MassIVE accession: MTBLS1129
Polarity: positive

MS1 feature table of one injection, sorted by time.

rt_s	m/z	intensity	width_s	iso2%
129	378.545	4.1e3	3	-
129	578.304	3.7e3	3	-
129	424.195	1.7e4	2	-
129	406.201	1.5e4	2	-
129	515.354	1.4e4	2	-
129	803.413	9.4e3	2	-
129	409.171	8.0e3	2	-
129	413.201	6.5e3	2	-
129	425.176	5.9e3	2	-
129	402.211	5.4e3	3	-
129	386.902	4.5e3	2	-
129	476.233	4.3e3	2	-
129	143.117	4.0e3	3	-
129	171.113	4.0e3	3	-
129	247.128	2.4e4	2	-
129	450.261	2.1e4	2	-
129	258.182	1.7e4	2	-
129	345.249	1.5e4	2	-
129	461.251	7.9e3	2	-
129	495.056	4.9e3	2	-
129	494.855	4.4e3	2	-
129	347.849	4.0e3	2	-
129	618.566	3.8e3	2	-
129	283.785	3.7e3	2	-
130	201.124	5.6e3	3	-
130	223.109	4.6e3	1	-
130	260.199	3.9e3	3	-
130	392.742	6.6e3	2	-
130	416.286	6.5e3	2	-
130	231.907	3.9e3	16	-
130	506.259	8.7e3	2	-
130	533.329	8.6e3	2	-
130	333.212	6.3e3	2	-
130	292.684	5.1e3	2	-
130	263.154	4.6e3	3	-
131	267.166	9.4e3	2	-
131	632.822	8.0e3	3	-
131	632.574	5.0e3	2	-
131	331.689	4.9e3	2	-
131	390.203	7.6e3	3	-
131	243.133	4.8e3	2	-
131	272.169	4.7e3	2	-
131	506.459	9.9e3	3	-
131	506.660	8.1e3	3	-
131	506.862	5.4e3	3	-
131	307.165	4.9e3	3	-
132	128.019	1.9e4	121	-
132	421.531	1.4e4	2	-
132	302.413	1.2e4	2	-
132	490.785	1.0e4	2	-
132	306.916	8.9e3	2	-
132	302.662	7.5e3	2	-
132	631.793	7.2e3	2	-
132	370.231	5.3e3	2	-
132	422.214	5.2e3	4	-
132	489.266	4.8e3	2	-
132	316.401	4.5e3	2	-
132	434.182	4.2e3	2	-
132	633.323	4.0e3	3	-
132	378.215	6.0e3	3	-
132	207.110	6.0e3	2	-
132	355.670	4.8e3	2	-
132	543.620	4.7e3	3	-
132	345.195	4.3e3	3	-
132	309.509	3.7e3	2	-
132	309.180	6.3e3	3	-
132	201.043	5.8e3	2	-
132	463.257	5.3e3	2	-
132	384.557	4.6e3	2	-
132	397.205	4.5e3	3	-
132	389.237	3.8e3	2	-
133	433.562	9.2e3	2	-
133	604.825	5.0e3	2	-
133	460.719	4.4e3	2	-
133	471.710	3.9e3	2	-
133	403.555	1.5e4	2	-
133	432.703	6.5e3	2	-
133	544.908	4.7e3	2	-
133	218.151	4.5e3	83	-
133	404.223	4.3e3	3	-
133	477.217	3.8e3	3	-
133	377.222	3.7e3	2	-
133	482.759	9.5e3	2	-
133	297.170	5.5e3	3	-
134	561.285	2.2e4	2	-
134	561.032	1.9e4	2	-
134	439.227	6.6e3	2	-
134	449.028	6.3e3	2	-
134	561.782	5.8e3	2	-
134	548.251	5.0e3	2	-
134	401.149	4.8e3	2	-
134	517.265	4.6e3	3	-
134	747.700	4.5e3	3	-
134	449.429	4.3e3	2	-
134	366.212	4.3e3	7	-
134	570.769	4.2e3	2	-
134	384.184	4.2e3	3	-
134	228.100	8.6e3	3	-
134	617.253	4.6e3	2	-
134	517.270	4.2e3	3	-
134	485.360	7.9e3	2	-
134	472.758	3.8e3	2	-
135	391.191	6.4e3	1	-
135	621.759	1.5e4	2	-
135	610.769	9.9e3	2	-
135	588.788	8.2e3	2	-
135	425.197	5.8e3	2	-
135	599.765	6.8e3	2	-
135	457.909	5.0e3	2	-
135	425.202	4.8e3	3	-
135	690.347	4.0e3	2	-
135	618.749	3.8e3	2	-
136	142.976	1.3e4	24	-
136	380.208	9.5e3	2	-
136	169.045	6.2e3	132	-
136	272.933	6.0e3	17	-
136	545.286	6.7e3	2	-
136	391.227	4.1e3	2	-
136	433.169	1.3e4	2	-
136	428.259	1.2e4	2	-
136	436.217	3.9e3	2	-
137	214.636	6.7e3	2	-
137	239.966	6.5e3	3	-
137	553.952	6.0e3	2	-
137	476.755	5.5e3	3	-
137	614.362	5.3e3	2	-
137	462.222	5.0e3	3	-
137	326.659	4.6e3	2	-
137	318.174	4.3e3	2	-
137	383.562	1.1e4	2	-
137	749.367	4.0e3	2	-
137	500.923	1.3e4	2	-
137	659.329	5.2e3	3	-
137	648.297	4.2e3	2	-
137	582.756	3.8e3	3	-
137	274.965	3.7e3	11	-
138	560.772	6.8e3	3	-
138	419.886	5.3e3	2	-
138	750.880	3.9e3	3	-
138	503.618	1.2e4	2	-
138	277.103	7.6e3	2	-
138	377.968	7.3e3	2	-
138	636.296	7.2e3	2	-
138	378.219	6.2e3	3	-
138	320.077	4.9e3	5	-
138	647.288	4.0e3	2	-
138	136.062	1.0e4	5	-
138	400.716	4.5e3	3	-
138	230.138	4.5e3	4	-
138	365.207	3.9e3	2	-
138	544.055	7.8e3	3	-
138	543.807	6.3e3	2	-
138	571.308	5.9e3	3	-
138	439.225	5.8e3	2	-
138	408.736	5.6e3	2	-
138	409.228	5.3e3	2	-
138	457.905	4.8e3	2	-
138	364.960	4.3e3	2	-
138	381.211	4.1e3	3	-
138	399.232	4.0e3	3	-
138	724.736	4.0e3	2	-
138	570.806	3.9e3	2	-
139	207.071	5.8e3	2	-
139	571.062	5.0e3	2	-
139	244.091	4.5e3	1	-
139	413.133	4.5e3	2	-
139	393.971	9.7e3	2	-
139	524.957	9.6e3	2	-
139	453.582	5.6e3	2	-
139	551.564	4.1e3	2	-
139	275.111	1.3e4	2	-
139	334.140	5.6e3	2	-
139	297.091	5.1e3	2	-
140	346.223	1.1e4	2	-
140	447.989	6.9e3	2	-
140	596.983	6.5e3	2	-
140	448.239	6.5e3	2	-
140	348.176	3.9e3	3	-
140	401.584	3.8e3	3	-
140	494.931	3.8e3	3	-
140	480.281	3.7e3	3	-
140	243.184	1.7e4	2	-
140	229.155	1.6e4	4	-
140	435.239	1.4e4	2	-
140	166.123	3.9e3	2	-
140	188.318	2.4e4	2	-
140	117.058	2.2e4	2	-
140	115.054	2.0e4	2	-
140	227.078	1.8e4	3	-
140	130.065	1.4e4	2	-
140	142.065	1.3e4	2	-
140	243.044	1.0e4	2	-
140	306.040	9.4e3	2	-
140	373.001	9.1e3	3	-
140	447.134	8.8e3	2	-
140	302.080	7.6e3	2	-
140	284.071	7.2e3	2	-
140	548.936	6.0e3	2	-
140	160.076	5.8e3	2	-
140	329.198	5.7e3	3	-
